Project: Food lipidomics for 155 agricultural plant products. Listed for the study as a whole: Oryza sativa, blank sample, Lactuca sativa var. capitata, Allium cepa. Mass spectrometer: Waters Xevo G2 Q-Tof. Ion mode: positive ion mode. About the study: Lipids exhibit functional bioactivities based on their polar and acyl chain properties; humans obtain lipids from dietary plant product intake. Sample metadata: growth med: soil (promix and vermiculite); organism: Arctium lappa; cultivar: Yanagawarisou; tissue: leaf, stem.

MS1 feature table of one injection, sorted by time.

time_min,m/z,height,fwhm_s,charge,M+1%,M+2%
3.78,1551.070,8.2e2,11,-,-,-
3.89,807.565,9.4e2,22,-,-,-
3.89,780.358,6.3e2,11,-,-,-
3.93,404.777,1.5e3,10,-,-,-
3.96,761.534,1.2e3,11,-,-,-
3.96,784.336,6.7e2,11,-,-,-
4.00,757.667,4.8e2,19,-,-,-
4.03,1453.053,1.0e3,15,-,-,-
4.03,904.567,4.3e2,19,-,-,-
4.07,602.516,9.9e2,9,-,-,-
4.07,690.508,7.5e2,20,-,-,-
4.11,322.267,1.4e3,13,-,-,-
4.11,391.286,5.3e2,15,-,-,-
4.14,1473.063,1.3e3,32,-,-,-
4.14,850.592,8.4e2,21,-,-,-
4.18,184.074,1.3e3,23,-,-,-
4.18,759.712,1.2e3,8,-,-,-
4.21,1535.088,6.3e2,17,-,-,-
4.21,1509.101,4.9e2,26,-,-,-
4.25,1563.148,8.9e2,13,-,-,-
4.28,712.493,9.9e2,25,-,-,-
4.28,1431.035,3.6e2,13,-,-,-
4.32,149.025,4.1e2,29,-,-,-
4.32,691.515,3.8e2,17,-,-,-
4.39,903.565,1.4e3,15,1,36,-
4.39,595.526,3.0e2,19,-,-,-
4.43,601.503,9.3e2,15,-,-,-
4.43,553.429,4.3e2,23,-,-,-
4.46,621.534,8.0e2,11,-,-,-
4.50,965.584,6.3e2,15,-,-,-
4.53,803.568,1.3e3,10,1,36,-
4.53,811.591,9.5e2,18,-,-,-
4.53,814.555,5.4e2,16,-,-,-
4.63,714.500,1.2e3,13,-,-,-
4.63,1573.190,7.7e2,10,-,-,-
4.63,888.513,6.9e2,16,-,-,-
4.63,533.490,6.6e2,15,-,-,-
4.63,691.508,5.9e2,31,-,-,-
4.63,405.379,4.8e2,10,-,-,-
4.66,809.584,1.0e3,5,-,-,-
4.66,892.512,8.1e2,8,-,-,-
4.66,815.611,7.7e2,6,-,-,-
4.66,552.507,4.5e2,11,-,-,-
4.66,606.519,3.7e2,12,-,-,-
4.68,190.955,8.6e2,21,-,-,-
4.68,595.539,4.6e2,11,-,-,-
4.68,792.557,3.7e2,12,-,-,-
4.71,888.499,8.2e2,10,-,-,-
4.71,188.961,6.0e2,33,-,-,-
4.71,712.480,5.9e2,21,-,-,-
4.71,947.590,3.5e2,23,-,-,-
4.71,170.134,3.3e2,18,-,-,-
4.74,775.586,1.0e3,11,-,-,-
4.74,778.523,9.7e2,10,-,-,-
4.74,734.581,3.6e2,8,-,-,-
4.77,816.569,1.1e3,12,-,-,-
4.77,313.270,1.1e3,8,-,-,-
4.77,391.288,8.1e2,14,-,-,-
4.77,622.548,7.9e2,20,-,-,-
4.77,551.505,7.3e2,11,-,-,-
4.77,949.607,6.4e2,20,-,-,-
4.77,170.127,4.1e2,16,-,-,-
4.81,838.634,1.2e3,10,-,-,-
4.81,649.548,7.0e2,12,-,-,-
4.81,559.509,5.9e2,20,-,-,-
4.81,149.021,3.2e2,10,-,-,-
4.84,570.442,1.4e3,16,1,40,-
4.84,596.517,9.8e2,10,-,-,-
4.84,748.597,4.8e2,8,-,-,-
4.88,746.563,1.2e3,7,-,-,-
4.88,814.590,1.0e3,9,-,-,-
4.88,493.428,9.5e2,12,-,-,-
4.88,673.476,5.6e2,16,-,-,-
4.88,806.558,3.0e2,29,-,-,-
4.91,714.506,1.4e3,36,1,38,-
4.91,461.453,7.9e2,12,-,-,-
4.91,475.417,4.8e2,15,-,-,-
4.91,886.573,4.6e2,14,-,-,-
4.91,549.487,4.5e2,25,-,-,-
4.91,747.586,4.3e2,10,-,-,-
4.93,949.588,1.4e3,10,-,-,-
4.93,688.490,8.0e2,15,-,-,-
4.93,913.503,5.5e2,5,-,-,-
4.93,567.417,5.4e2,18,-,-,-
4.93,897.685,3.8e2,12,-,-,-
4.93,125.107,3.3e2,7,-,-,-
4.93,779.536,3.0e2,12,-,-,-
4.96,905.539,9.5e2,6,-,-,-
4.96,610.589,5.2e2,6,-,-,-
4.96,811.605,3.5e2,12,-,-,-
4.96,884.544,2.8e2,8,-,-,-
4.98,622.535,4.5e2,14,-,-,-
4.98,691.499,2.9e2,16,-,-,-
5.00,544.505,7.8e2,6,-,-,-
5.01,561.478,8.0e2,20,-,-,-
5.01,170.126,5.7e2,13,-,-,-
5.04,757.558,9.1e2,13,-,-,-
5.04,816.573,5.9e2,11,-,-,-
5.04,593.448,5.7e2,11,-,-,-
5.04,750.509,5.2e2,6,-,-,-
5.04,778.539,4.6e2,15,-,-,-
5.07,926.519,1.4e3,11,-,-,-
5.07,579.534,6.2e2,13,1,53,-
5.11,690.502,1.1e3,40,-,-,-
5.11,149.932,8.6e2,30,-,-,-
5.11,445.365,7.9e2,7,-,-,-
5.11,756.518,7.9e2,12,-,-,-
5.11,889.547,5.1e2,15,-,-,-
5.11,827.634,4.6e2,11,-,-,-
5.11,562.529,3.7e2,11,-,-,-
5.11,169.134,3.7e2,16,-,-,-
5.12,844.606,5.8e2,10,-,-,-
5.12,149.023,5.5e2,16,-,-,-
5.12,598.483,5.3e2,7,-,-,-
5.12,712.493,4.8e2,20,-,-,-
5.12,448.848,3.8e2,9,-,-,-
5.15,601.518,1.3e3,6,-,-,-
5.15,188.958,6.9e2,35,-,-,-
5.22,896.397,6.9e2,7,-,-,-
5.22,616.244,3.4e2,7,-,-,-
5.23,895.893,1.4e3,6,-,-,-
5.23,895.031,6.7e2,6,-,-,-
5.23,896.263,4.8e2,11,-,-,-
5.23,895.990,3.2e2,7,-,-,-
5.25,895.854,7.9e2,7,2,111,-
5.25,940.562,6.4e2,8,-,-,-
5.27,798.621,8.9e2,11,-,-,-
5.27,1000.739,6.0e2,6,-,-,-
5.30,951.538,5.6e2,9,-,-,-
5.33,597.427,1.2e3,19,-,-,-
5.33,568.430,1.0e3,13,-,-,-
5.33,813.627,8.6e2,7,-,-,-
5.33,873.601,5.1e2,13,-,-,-
5.36,785.543,7.4e2,11,-,-,-
5.36,539.491,7.4e2,7,-,-,-
5.36,870.710,7.1e2,16,-,-,-
5.36,460.360,7.0e2,7,-,-,-
5.36,774.604,6.4e2,5,-,-,-
5.36,188.955,4.5e2,12,-,-,-
5.36,691.518,3.8e2,9,-,-,-
5.36,460.384,3.8e2,16,-,-,-
5.36,553.508,3.8e2,10,-,-,-
5.39,521.458,1.2e3,10,-,-,-
5.39,747.604,1.2e3,5,-,-,-
5.39,507.477,1.1e3,10,-,-,-
5.39,712.483,5.3e2,14,-,-,-
5.39,866.646,4.1e2,8,-,-,-
5.39,613.482,4.0e2,14,-,-,-
5.39,717.521,2.9e2,11,-,-,-
5.42,781.565,7.2e2,12,-,-,-
5.42,874.549,5.6e2,11,-,-,-
5.42,443.375,5.0e2,12,-,-,-
5.42,203.180,4.0e2,5,-,-,-
5.45,597.465,1.1e3,14,-,-,-
5.45,825.687,8.2e2,7,-,-,-
5.45,503.450,5.7e2,14,-,-,-
5.45,841.631,5.4e2,16,-,-,-
5.45,599.507,4.9e2,17,-,-,-
5.45,519.523,4.2e2,19,-,-,-
5.45,567.417,3.8e2,16,-,-,-
5.47,845.624,9.1e2,14,-,-,-
5.47,569.444,8.6e2,7,-,-,-
5.47,149.024,7.1e2,16,-,-,-
5.47,757.548,5.2e2,24,-,-,-
5.47,695.467,3.7e2,16,-,-,-
5.50,855.663,8.3e2,11,-,-,-
5.50,956.555,7.8e2,11,-,-,-
5.50,813.617,6.5e2,9,-,-,-
5.50,579.515,5.3e2,14,-,-,-
5.50,505.450,4.9e2,13,-,-,-
5.50,817.639,3.6e2,12,-,-,-
5.53,954.600,9.5e2,12,-,-,-
5.53,611.476,4.2e2,13,-,-,-
5.56,1024.741,7.4e2,9,-,-,-
5.60,908.513,7.0e2,7,-,-,-
5.60,712.496,6.8e2,16,-,-,-
5.60,1532.127,5.8e2,7,-,-,-
5.60,569.423,4.4e2,11,-,-,-
5.60,816.559,3.8e2,13,-,-,-
5.62,666.641,8.9e2,11,-,-,-
5.64,859.625,1.0e3,9,-,-,-
5.64,526.499,4.7e2,10,-,-,-
5.64,544.532,3.7e2,8,-,-,-
5.64,395.358,3.7e2,6,-,-,-
5.64,867.677,3.0e2,9,-,-,-
5.67,147.932,1.2e3,28,-,-,-
5.67,664.588,9.1e2,11,-,-,-
5.67,909.519,5.2e2,7,-,-,-
5.67,992.625,4.6e2,14,-,-,-
5.69,916.568,1.3e3,5,1,38,-
5.69,525.485,6.7e2,5,-,-,-
5.69,538.528,5.8e2,25,-,-,-
5.69,899.700,4.9e2,8,-,-,-
5.69,689.499,4.4e2,15,-,-,-
5.71,704.615,1.3e3,7,1,57,-
5.71,170.131,7.1e2,27,-,-,-
5.73,710.650,1.0e3,10,-,-,-
5.73,575.514,6.7e2,11,-,-,-
5.73,757.563,6.3e2,15,-,-,-
5.73,687.627,6.0e2,5,-,-,-
5.73,597.478,5.8e2,25,-,-,-
5.73,524.518,4.8e2,26,-,-,-
5.73,505.472,4.5e2,8,-,-,-
5.73,812.594,3.9e2,9,-,-,-
5.73,526.530,3.5e2,8,-,-,-
5.76,708.649,1.0e3,15,-,-,-
5.76,711.667,9.9e2,5,-,-,-
5.76,870.708,9.1e2,10,-,-,-
5.76,785.588,6.4e2,20,-,-,-
5.76,886.556,6.3e2,8,-,-,-
5.76,170.127,6.3e2,26,-,-,-
5.76,713.499,4.4e2,23,-,-,-
5.76,873.060,3.5e2,6,-,-,-
5.76,956.640,3.5e2,11,-,-,-
5.76,951.576,3.0e2,10,-,-,-
5.77,1004.775,1.1e3,6,-,-,-
5.77,710.681,9.3e2,9,-,-,-
5.77,576.497,3.1e2,7,-,-,-
5.77,506.467,2.8e2,11,-,-,-
5.79,535.429,1.3e3,17,-,-,-
5.79,845.688,7.8e2,17,-,-,-
5.79,991.608,6.0e2,13,-,-,-
5.79,757.539,5.7e2,8,-,-,-
5.79,955.650,5.1e2,8,-,-,-
5.79,599.494,3.5e2,16,-,-,-
5.81,1057.716,8.7e2,9,-,-,-
5.81,1026.770,7.0e2,7,-,-,-
5.81,614.568,6.4e2,8,-,-,-
5.81,505.454,5.0e2,7,-,-,-
5.81,392.288,3.6e2,13,-,-,-
5.81,517.467,3.6e2,10,-,-,-
5.81,553.543,3.5e2,7,-,-,-
5.81,909.541,3.4e2,32,-,-,-
5.83,783.568,1.4e3,37,-,-,-
5.83,1057.751,1.3e3,5,-,-,-
5.83,654.643,9.7e2,9,-,-,-
5.83,712.483,9.0e2,8,-,-,-
5.83,781.559,6.3e2,23,-,-,-
5.83,1000.742,4.5e2,11,-,-,-
5.85,493.459,1.2e3,13,-,-,-
5.85,786.612,1.1e3,8,-,-,-
5.85,935.584,8.5e2,7,-,-,-
5.85,761.579,5.7e2,16,-,-,-
5.85,510.482,5.3e2,42,-,-,-
5.85,757.566,5.2e2,15,-,-,-
5.85,575.496,4.4e2,10,-,-,-
5.85,859.639,3.4e2,7,-,-,-
5.85,697.480,3.0e2,7,-,-,-
5.87,802.622,1.3e3,9,1,44,-
5.87,582.545,1.3e3,11,1,43,-
5.87,395.368,1.1e3,7,-,-,-
5.87,873.656,8.8e2,12,-,-,-
5.87,901.542,8.2e2,6,-,-,-
5.87,536.431,7.3e2,21,-,-,-
5.87,429.376,6.4e2,10,-,-,-
5.87,1055.818,4.6e2,10,-,-,-
5.87,392.294,3.3e2,24,-,-,-
5.90,549.492,1.3e3,9,-,-,-
5.90,567.522,7.5e2,7,-,-,-
5.90,547.512,6.0e2,8,-,-,-
5.90,688.633,5.6e2,8,-,-,-
5.90,694.679,3.0e2,12,-,-,-
5.90,908.502,2.8e2,13,-,-,-
5.92,759.584,1.1e3,14,-,-,-
5.92,716.518,8.3e2,17,-,-,-
5.92,839.674,7.4e2,10,-,-,-
5.92,781.542,4.8e2,12,-,-,-
5.92,167.036,2.9e2,8,-,-,-
5.95,391.281,1.0e3,33,-,-,-
5.95,692.654,8.9e2,8,-,-,-
5.95,691.529,7.3e2,5,-,-,-
5.95,898.751,5.7e2,14,-,-,-
5.95,882.677,4.7e2,18,-,-,-
5.95,757.550,4.2e2,14,-,-,-
5.95,580.426,3.7e2,14,-,-,-
5.98,552.535,1.2e3,19,-,-,-
5.98,885.548,8.8e2,12,-,-,-
5.98,611.489,8.3e2,11,-,-,-
5.98,801.643,5.0e2,9,-,-,-
6.00,824.690,1.2e3,9,-,-,-
6.00,854.660,9.9e2,21,-,-,-
6.00,786.606,8.4e2,11,-,-,-
6.00,896.685,6.9e2,29,-,-,-
6.00,448.839,5.9e2,14,-,-,-
6.00,688.476,5.6e2,8,-,-,-
6.00,877.633,5.2e2,11,-,-,-
6.00,363.266,5.1e2,13,-,-,-
6.00,896.525,3.6e2,16,-,-,-
6.00,665.531,3.5e2,11,-,-,-
6.04,516.516,9.1e2,11,-,-,-
6.04,780.566,9.0e2,14,-,-,-
6.04,764.643,8.0e2,8,-,-,-
6.04,612.540,6.6e2,12,-,-,-
6.04,597.543,4.2e2,11,-,-,-
6.04,419.306,3.4e2,15,-,-,-
6.07,785.666,1.3e3,11,-,-,-
6.07,872.162,7.5e2,9,-,-,-
6.10,895.566,5.4e2,20,-,-,-
6.10,1057.791,3.2e2,20,-,-,-
6.13,691.515,8.9e2,18,-,-,-
6.13,872.802,7.0e2,11,-,-,-
6.13,871.212,5.0e2,11,-,-,-
6.13,787.605,3.6e2,23,-,-,-
6.13,171.148,3.0e2,22,-,-,-
6.15,782.568,1.2e3,21,-,-,-
6.19,697.473,5.9e2,19,-,-,-
6.19,688.491,5.7e2,19,-,-,-
6.19,836.729,5.6e2,10,-,-,-
6.19,565.535,3.0e2,11,-,-,-
6.22,526.515,6.4e2,14,-,-,-
6.22,149.027,4.5e2,15,-,-,-
6.22,536.427,4.0e2,11,-,-,-
6.22,529.454,3.6e2,14,-,-,-
6.22,203.178,3.6e2,27,-,-,-
6.25,712.492,1.2e3,35,1,53,-
6.25,188.958,7.4e2,28,-,-,-
6.25,929.626,3.8e2,16,-,-,-
6.25,697.488,3.5e2,27,-,-,-
6.25,792.549,3.4e2,23,-,-,-
6.29,1075.835,6.8e2,5,-,-,-
6.29,190.960,6.5e2,12,-,-,-
6.32,188.960,1.0e3,15,-,-,-
6.32,1074.803,8.3e2,10,-,-,-
6.32,716.525,7.8e2,11,-,-,-
6.32,571.448,6.1e2,20,-,-,-
6.32,756.575,4.8e2,12,-,-,-
6.34,391.288,1.1e3,17,-,-,-
6.34,425.799,5.9e2,17,-,-,-
6.34,529.464,3.6e2,20,-,-,-
6.36,682.629,1.4e3,8,-,-,-
6.36,683.665,1.2e3,9,-,-,-
6.36,749.616,7.4e2,9,-,-,-
6.36,780.039,6.7e2,7,-,-,-
6.36,783.571,4.8e2,14,-,-,-
6.38,190.957,6.8e2,22,-,-,-
6.38,831.674,4.5e2,11,-,-,-
6.38,885.560,3.9e2,12,-,-,-
6.38,711.662,3.6e2,6,-,-,-
6.41,559.505,7.0e2,7,-,-,-
6.41,781.550,5.8e2,20,-,-,-
6.44,784.570,1.1e3,39,-,-,-
6.44,785.587,8.8e2,8,-,-,-
6.44,760.578,8.4e2,13,-,-,-
6.44,1461.996,5.6e2,8,-,-,-
6.44,846.727,4.9e2,8,-,-,-
6.44,691.504,4.6e2,20,-,-,-
6.46,649.591,8.7e2,13,-,-,-
6.46,581.459,8.2e2,13,-,-,-
6.46,756.558,7.6e2,18,-,-,-
6.46,1460.969,4.9e2,13,-,-,-
6.46,425.377,3.4e2,14,-,-,-
6.46,522.507,3.3e2,11,-,-,-
6.48,781.628,1.3e3,12,-,-,-
6.48,538.522,5.2e2,14,-,-,-
6.48,1461.951,4.5e2,5,-,-,-
6.48,597.433,3.4e2,8,-,-,-
6.48,570.553,3.1e2,7,-,-,-
6.49,907.522,6.6e2,8,-,-,-
6.49,1055.781,5.8e2,7,-,-,-
6.49,756.534,5.5e2,24,-,-,-
6.49,581.471,5.1e2,20,-,-,-
6.49,821.648,4.6e2,4,-,-,-
6.49,279.160,3.9e2,6,-,-,-
6.49,429.375,3.4e2,18,-,-,-
6.49,688.467,3.1e2,9,-,-,-
6.51,617.551,9.4e2,5,1,31,-
6.51,169.135,6.1e2,15,-,-,-
6.51,823.678,3.1e2,11,-,-,-
6.52,857.672,1.0e3,8,-,-,-
6.52,521.494,1.0e3,23,-,-,-
6.52,508.470,9.4e2,5,-,-,-
6.52,895.528,7.5e2,7,-,-,-
6.52,765.618,7.3e2,7,-,-,-
6.52,425.386,4.0e2,11,-,-,-
6.52,824.687,3.8e2,5,-,-,-
6.52,207.158,3.2e2,14,-,-,-
6.54,872.698,1.3e3,9,-,-,-
6.54,147.934,6.8e2,5,-,-,-
6.54,551.440,5.1e2,5,-,-,-
6.54,580.558,4.9e2,13,-,-,-
6.54,338.341,3.7e2,13,-,-,-
6.54,1058.823,3.5e2,11,1,80,-
6.55,521.484,8.3e2,4,-,-,-
6.55,691.534,3.5e2,7,-,-,-
6.55,1441.049,2.8e2,5,-,-,-
6.57,694.634,1.3e3,9,-,-,-
6.57,620.565,1.3e3,10,1,45,-
6.57,578.541,8.3e2,5,-,-,-
6.57,695.649,7.5e2,8,-,-,-
6.57,607.603,6.7e2,10,-,-,-
6.57,1115.999,6.3e2,5,-,-,-
6.57,680.609,4.4e2,8,-,-,-
6.57,786.618,3.3e2,10,-,-,-
6.57,784.664,3.2e2,8,-,-,-
6.57,576.554,3.1e2,7,-,-,-
6.59,871.710,9.1e2,11,-,-,-
6.59,188.962,7.8e2,13,-,-,-
6.59,787.592,5.4e2,7,-,-,-
6.59,550.509,5.2e2,11,-,-,-
6.59,557.484,5.2e2,4,-,-,-
